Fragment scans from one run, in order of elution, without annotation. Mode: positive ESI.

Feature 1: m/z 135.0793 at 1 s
{"mz_values": [84.033, 93.045, 94.053, 135.079],
 "intensity_values": [12, 100, 83, 61]}

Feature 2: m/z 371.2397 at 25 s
{"mz_values": [118.086, 194.128, 195.113, 254.161, 371.240],
 "intensity_values": [100, 6, 43, 97, 11]}

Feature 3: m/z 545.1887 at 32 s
{"mz_values": [56.966, 84.960, 155.001, 169.017, 173.012, 187.028, 194.079, 199.027, 245.033, 257.032, 284.110, 315.074],
 "intensity_values": [7, 7, 13, 11, 19, 9, 6, 5, 15, 11, 100, 56]}

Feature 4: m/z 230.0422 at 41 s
{"mz_values": [72.081, 84.045, 100.076, 138.091, 166.086, 168.065, 184.097, 212.091, 230.042],
 "intensity_values": [5, 7, 14, 77, 41, 6, 100, 39, 5]}

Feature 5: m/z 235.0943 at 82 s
{"mz_values": [189.055, 217.050, 235.094],
 "intensity_values": [100, 99, 20]}

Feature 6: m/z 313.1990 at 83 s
{"mz_values": [84.960, 125.828, 192.911, 210.921, 238.917, 248.901, 266.912, 313.198],
 "intensity_values": [11, 2, 7, 8, 3, 7, 10, 100]}

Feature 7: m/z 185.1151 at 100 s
{"mz_values": [56.966, 84.960, 102.971, 114.957, 115.964, 116.972, 117.980, 120.981, 121.101, 132.967, 133.975, 138.992, 143.997, 161.970, 162.008, 180.018, 185.115],
 "intensity_values": [5, 100, 30, 6, 6, 28, 38, 20, 4, 13, 6, 5, 18, 7, 19, 5, 23]}

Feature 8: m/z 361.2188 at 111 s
{"mz_values": [77.111, 80.015, 85.055, 120.081, 123.081, 146.060, 190.128, 255.136, 270.152, 298.144, 316.155, 361.219],
 "intensity_values": [4, 3, 3, 10, 13, 19, 4, 4, 5, 16, 28, 100]}

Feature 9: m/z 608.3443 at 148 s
{"mz_values": [70.066, 80.108, 80.939, 90.985, 120.081, 131.076, 216.103, 224.872, 381.715, 451.260, 548.024, 608.345],
 "intensity_values": [19, 6, 6, 6, 11, 6, 7, 6, 5, 7, 6, 100]}

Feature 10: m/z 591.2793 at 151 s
{"mz_values": [207.098, 406.196, 411.204, 424.209, 429.214, 497.254, 515.264, 591.280],
 "intensity_values": [10, 8, 4, 8, 13, 7, 100, 62]}

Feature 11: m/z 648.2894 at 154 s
{"mz_values": [321.133, 339.144, 412.188, 430.199, 572.273, 648.288],
 "intensity_values": [4, 5, 7, 100, 32, 50]}

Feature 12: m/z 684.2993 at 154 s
{"mz_values": [91.969, 321.133, 339.144, 412.188, 430.199, 456.215, 474.225, 684.297],
 "intensity_values": [4, 5, 6, 4, 64, 4, 100, 77]}

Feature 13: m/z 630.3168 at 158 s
{"mz_values": [121.050, 245.127, 420.226, 445.233, 446.237, 463.244, 484.931, 536.290, 554.300, 630.316],
 "intensity_values": [35, 5, 4, 14, 4, 12, 4, 9, 100, 65]}

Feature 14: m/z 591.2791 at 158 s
{"mz_values": [207.098, 406.198, 411.205, 424.207, 429.215, 497.257, 515.264, 591.279],
 "intensity_values": [10, 8, 4, 8, 11, 6, 100, 60]}

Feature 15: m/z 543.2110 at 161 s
{"mz_values": [333.123, 358.129, 361.118, 376.140, 431.174, 449.183, 467.194, 543.208],
 "intensity_values": [5, 14, 4, 31, 4, 12, 100, 27]}

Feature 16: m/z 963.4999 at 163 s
{"mz_values": [238.084, 448.209, 492.236, 494.252],
 "intensity_values": [11, 16, 48, 100]}

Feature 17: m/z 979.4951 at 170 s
{"mz_values": [238.083, 448.209, 492.236, 510.246],
 "intensity_values": [10, 43, 100, 72]}

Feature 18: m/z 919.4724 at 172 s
{"mz_values": [91.963, 238.085, 448.210, 450.225, 492.236],
 "intensity_values": [4, 10, 26, 71, 100]}

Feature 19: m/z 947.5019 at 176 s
{"mz_values": [238.085, 448.212, 476.240, 477.244, 478.256, 492.236, 493.239, 494.242],
 "intensity_values": [14, 6, 15, 15, 100, 35, 22, 10]}

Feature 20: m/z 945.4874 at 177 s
{"mz_values": [238.084, 448.209, 476.241, 492.236],
 "intensity_values": [13, 30, 62, 100]}

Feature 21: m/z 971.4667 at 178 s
{"mz_values": [238.083, 448.207, 449.213, 474.226, 476.241, 492.236, 493.239, 518.216],
 "intensity_values": [7, 11, 7, 18, 100, 30, 17, 34]}

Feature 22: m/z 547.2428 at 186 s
{"mz_values": [115.063, 263.985, 322.963, 362.159, 380.170, 453.215, 471.225, 485.549, 506.221, 547.239],
 "intensity_values": [6, 7, 9, 15, 8, 12, 100, 7, 13, 45]}

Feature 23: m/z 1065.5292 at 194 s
{"mz_values": [91.970, 96.075, 106.915, 238.083, 304.673, 339.143, 412.188, 430.199, 448.211, 474.224, 538.277, 550.241, 986.093],
 "intensity_values": [16, 5, 5, 10, 4, 5, 6, 60, 29, 72, 100, 90, 5]}

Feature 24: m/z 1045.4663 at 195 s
{"mz_values": [412.189, 430.199, 474.226, 550.242, 753.383],
 "intensity_values": [6, 42, 65, 100, 4]}

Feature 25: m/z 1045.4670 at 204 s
{"mz_values": [238.084, 412.189, 430.199, 474.225, 550.241],
 "intensity_values": [4, 5, 33, 51, 100]}

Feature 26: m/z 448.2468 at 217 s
{"mz_values": [91.055, 124.038, 145.101, 156.055, 166.048, 172.075, 202.218, 215.144, 226.085, 233.155, 240.100, 257.102, 310.260, 338.171, 430.240, 448.246],
 "intensity_values": [7, 4, 2, 2, 37, 4, 2, 3, 12, 6, 7, 21, 2, 3, 3, 100]}

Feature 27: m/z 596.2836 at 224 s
{"mz_values": [321.134, 339.145, 412.188, 429.213, 430.199, 520.268, 596.283],
 "intensity_values": [8, 4, 11, 4, 54, 100, 71]}

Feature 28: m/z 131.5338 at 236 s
{"mz_values": [86.097, 88.005, 97.010, 106.015, 115.965, 116.972, 122.020],
 "intensity_values": [10, 79, 100, 15, 27, 9, 6]}

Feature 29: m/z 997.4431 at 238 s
{"mz_values": [91.962, 316.169, 426.205, 444.214, 456.214, 458.231, 474.226, 502.221, 518.212, 534.246],
 "intensity_values": [6, 4, 9, 26, 7, 24, 51, 22, 100, 15]}

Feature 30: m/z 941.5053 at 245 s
{"mz_values": [91.055, 120.081, 146.097, 154.977, 170.097, 238.122, 238.146, 239.153, 253.169, 407.232, 439.237, 462.252, 865.481, 923.497, 941.505],
 "intensity_values": [11, 14, 7, 7, 7, 9, 9, 6, 8, 13, 11, 7, 20, 9, 100]}

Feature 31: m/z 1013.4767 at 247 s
{"mz_values": [91.969, 323.148, 414.204, 458.230, 534.246],
 "intensity_values": [5, 7, 56, 95, 100]}

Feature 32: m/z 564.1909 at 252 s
{"mz_values": [56.966, 161.012, 236.060, 264.055, 298.111, 308.096, 326.107, 352.124, 366.138, 378.138, 380.155, 398.165, 456.184, 474.195, 492.206, 502.189, 520.201, 564.190],
 "intensity_values": [13, 7, 7, 7, 7, 17, 20, 15, 9, 33, 11, 9, 23, 100, 31, 7, 8, 45]}

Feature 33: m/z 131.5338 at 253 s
{"mz_values": [86.097, 88.005, 97.010, 106.015, 115.964, 116.972],
 "intensity_values": [11, 74, 100, 14, 26, 8]}

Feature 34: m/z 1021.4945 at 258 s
{"mz_values": [300.885, 338.157, 385.190, 425.760, 429.215, 459.930, 463.235, 582.281, 597.448, 617.811, 869.461, 945.478, 1021.491],
 "intensity_values": [5, 7, 23, 6, 100, 5, 18, 6, 6, 6, 47, 51, 44]}

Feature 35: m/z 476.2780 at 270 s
{"mz_values": [51.928, 133.140, 212.068, 245.983, 287.198, 476.277],
 "intensity_values": [2, 3, 23, 2, 15, 100]}

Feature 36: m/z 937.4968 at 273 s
{"mz_values": [428.260, 444.251, 472.247, 488.241],
 "intensity_values": [7, 100, 40, 67]}

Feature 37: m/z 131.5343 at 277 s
{"mz_values": [86.098, 88.005, 97.011, 106.016, 111.021, 115.965, 116.973],
 "intensity_values": [5, 78, 100, 11, 4, 22, 9]}

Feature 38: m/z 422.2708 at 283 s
{"mz_values": [91.055, 93.071, 105.071, 107.086, 119.086, 120.082, 121.102, 133.102, 145.102, 147.118, 172.076, 174.092, 239.181, 266.155, 292.171, 386.249, 404.259, 422.274],
 "intensity_values": [30, 16, 21, 20, 72, 67, 19, 24, 27, 15, 25, 14, 15, 22, 23, 61, 100, 63]}

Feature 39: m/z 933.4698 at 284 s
{"mz_values": [424.225, 442.237, 470.232, 486.227],
 "intensity_values": [5, 100, 13, 81]}

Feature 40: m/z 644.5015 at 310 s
{"mz_values": [71.069, 87.046, 89.061, 107.072, 114.901, 133.088, 177.114, 346.681, 459.285, 607.728, 644.499],
 "intensity_values": [4, 7, 100, 4, 5, 53, 14, 4, 32, 5, 28]}

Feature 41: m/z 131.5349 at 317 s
{"mz_values": [88.006, 97.011, 106.016, 115.965, 116.973],
 "intensity_values": [61, 100, 13, 21, 8]}

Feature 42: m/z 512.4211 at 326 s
{"mz_values": [89.061, 107.072, 133.087, 177.114, 327.205, 495.396, 512.422],
 "intensity_values": [100, 4, 50, 10, 50, 6, 10]}

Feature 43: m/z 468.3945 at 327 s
{"mz_values": [89.061, 133.087, 177.114, 283.178, 451.367, 468.396],
 "intensity_values": [100, 49, 13, 64, 9, 10]}

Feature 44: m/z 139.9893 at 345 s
{"mz_values": [57.936, 74.098, 98.073, 116.973],
 "intensity_values": [22, 17, 4, 100]}

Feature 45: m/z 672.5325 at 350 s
{"mz_values": [87.046, 89.061, 133.087, 177.113, 459.284, 672.532],
 "intensity_values": [8, 100, 43, 11, 27, 22]}

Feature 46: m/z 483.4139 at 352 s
{"mz_values": [74.035, 89.061, 90.064, 107.072, 133.087, 134.091, 283.178, 284.183, 357.234, 442.275],
 "intensity_values": [5, 100, 15, 6, 35, 15, 38, 33, 7, 47]}

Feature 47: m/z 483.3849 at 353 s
{"mz_values": [89.061, 90.065, 133.088, 134.091, 177.115, 283.179, 284.181, 442.276, 457.483, 466.386, 483.386],
 "intensity_values": [97, 22, 39, 13, 6, 29, 28, 50, 6, 9, 100]}

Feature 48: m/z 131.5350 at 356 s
{"mz_values": [88.006, 97.011, 106.016, 115.966, 116.974],
 "intensity_values": [69, 100, 13, 24, 8]}

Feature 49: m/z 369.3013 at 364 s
{"mz_values": [125.051, 127.062, 127.920, 244.952, 369.301],
 "intensity_values": [5, 5, 4, 5, 100]}

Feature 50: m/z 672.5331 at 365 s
{"mz_values": [64.006, 70.905, 89.061, 120.857, 133.087, 177.113, 191.030, 459.284, 672.533],
 "intensity_values": [6, 7, 100, 6, 44, 12, 6, 25, 30]}

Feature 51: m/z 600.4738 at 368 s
{"mz_values": [75.908, 78.959, 89.061, 133.087, 177.114, 368.244, 415.258, 467.753, 600.473],
 "intensity_values": [7, 6, 100, 38, 9, 8, 31, 7, 19]}

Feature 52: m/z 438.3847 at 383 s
{"mz_values": [89.061, 133.088, 177.115, 239.152, 421.358],
 "intensity_values": [100, 43, 5, 69, 7]}

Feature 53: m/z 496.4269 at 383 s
{"mz_values": [87.045, 89.060, 133.086, 177.113, 283.175, 283.205, 496.420],
 "intensity_values": [4, 100, 45, 13, 61, 5, 4]}

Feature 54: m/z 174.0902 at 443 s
{"mz_values": [65.027, 92.037, 106.053, 111.055, 132.056, 133.063, 147.079, 174.090],
 "intensity_values": [11, 67, 11, 3, 4, 52, 12, 100]}

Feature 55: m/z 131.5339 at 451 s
{"mz_values": [62.930, 85.077, 88.005, 91.030, 97.010, 106.015, 115.965, 116.973, 121.967],
 "intensity_values": [11, 6, 77, 6, 100, 12, 24, 9, 9]}

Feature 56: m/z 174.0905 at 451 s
{"mz_values": [65.027, 92.038, 106.053, 111.056, 133.064, 147.079, 174.091],
 "intensity_values": [15, 81, 13, 4, 60, 12, 100]}

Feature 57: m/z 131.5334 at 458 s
{"mz_values": [62.930, 85.077, 88.005, 91.029, 97.010, 106.015, 111.020, 115.964, 116.972, 121.966],
 "intensity_values": [6, 4, 78, 9, 100, 10, 4, 21, 9, 6]}

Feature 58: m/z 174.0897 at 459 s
{"mz_values": [65.027, 92.037, 106.053, 111.055, 132.056, 133.063, 147.079, 174.090],
 "intensity_values": [11, 76, 13, 3, 4, 52, 9, 100]}

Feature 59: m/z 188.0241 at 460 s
{"mz_values": [62.930, 65.027, 106.053, 107.061, 121.966, 123.964, 123.982, 146.980, 146.997, 147.066, 147.079, 161.082, 165.008, 188.024],
 "intensity_values": [5, 11, 51, 17, 19, 21, 29, 4, 14, 24, 34, 6, 100, 4]}

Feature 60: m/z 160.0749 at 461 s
{"mz_values": [92.038, 93.046, 118.041, 119.048, 120.056, 133.064, 138.067, 142.087, 160.075],
 "intensity_values": [10, 17, 6, 22, 100, 20, 64, 6, 62]}

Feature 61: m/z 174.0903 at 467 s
{"mz_values": [65.027, 92.038, 106.053, 111.056, 132.056, 133.064, 147.079, 174.090],
 "intensity_values": [11, 78, 14, 4, 4, 57, 10, 100]}

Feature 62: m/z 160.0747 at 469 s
{"mz_values": [92.038, 93.045, 118.040, 119.049, 120.056, 133.064, 137.058, 138.066, 142.087, 160.075],
 "intensity_values": [9, 12, 5, 19, 100, 18, 5, 72, 8, 76]}

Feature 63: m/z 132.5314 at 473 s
{"mz_values": [52.019, 65.027, 88.005, 89.003, 91.030, 91.939, 92.038, 93.045, 97.010, 98.008, 105.045, 106.053, 107.013, 107.048, 109.949, 117.960, 118.040, 118.968],
 "intensity_values": [8, 32, 7, 73, 54, 7, 48, 21, 10, 100, 14, 19, 15, 18, 9, 22, 8, 8]}

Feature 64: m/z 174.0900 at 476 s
{"mz_values": [65.027, 92.037, 106.053, 132.055, 133.064, 147.079, 174.090],
 "intensity_values": [12, 62, 13, 3, 55, 10, 100]}

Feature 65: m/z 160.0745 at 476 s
{"mz_values": [92.037, 93.045, 118.040, 119.048, 119.061, 120.056, 133.064, 137.058, 138.066, 142.086, 145.051, 160.075],
 "intensity_values": [9, 14, 8, 17, 4, 100, 20, 4, 59, 5, 5, 55]}

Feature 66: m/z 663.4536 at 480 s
{"mz_values": [57.071, 327.078, 383.141, 439.203, 439.258, 471.473, 495.266, 551.330, 607.390, 663.453],
 "intensity_values": [33, 65, 54, 67, 5, 4, 100, 28, 49, 63]}

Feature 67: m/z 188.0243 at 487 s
{"mz_values": [62.930, 65.027, 106.053, 107.061, 121.966, 123.965, 123.982, 146.071, 146.998, 147.066, 147.079, 148.087, 161.082, 165.008, 165.077],
 "intensity_values": [5, 13, 61, 20, 18, 20, 31, 5, 12, 29, 39, 4, 8, 100, 8]}

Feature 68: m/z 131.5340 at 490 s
{"mz_values": [62.930, 88.005, 91.030, 97.010, 106.015, 115.965, 116.973, 121.967],
 "intensity_values": [9, 78, 64, 100, 10, 25, 9, 7]}

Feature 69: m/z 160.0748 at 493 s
{"mz_values": [92.038, 93.045, 118.040, 119.049, 120.056, 133.064, 137.059, 138.066, 145.051, 160.075],
 "intensity_values": [9, 17, 6, 19, 100, 21, 5, 79, 6, 61]}

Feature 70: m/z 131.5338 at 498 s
{"mz_values": [62.930, 85.077, 88.005, 91.030, 97.010, 106.015, 115.965, 116.972, 121.967],
 "intensity_values": [10, 5, 80, 93, 100, 10, 25, 9, 8]}

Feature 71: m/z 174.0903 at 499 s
{"mz_values": [65.027, 92.038, 106.053, 107.048, 132.056, 133.064, 147.079, 174.090],
 "intensity_values": [9, 63, 10, 3, 4, 49, 10, 100]}

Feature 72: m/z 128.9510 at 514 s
{"mz_values": [69.935, 86.007, 87.056, 95.012, 105.956, 111.969, 112.100, 123.966],
 "intensity_values": [10, 100, 6, 23, 6, 23, 6, 24]}

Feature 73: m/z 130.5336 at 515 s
{"mz_values": [71.930, 77.999, 87.005, 96.010, 113.964, 125.961],
 "intensity_values": [4, 5, 100, 13, 23, 10]}

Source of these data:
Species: Solanum tuberosum
MS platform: Orbitrap
Run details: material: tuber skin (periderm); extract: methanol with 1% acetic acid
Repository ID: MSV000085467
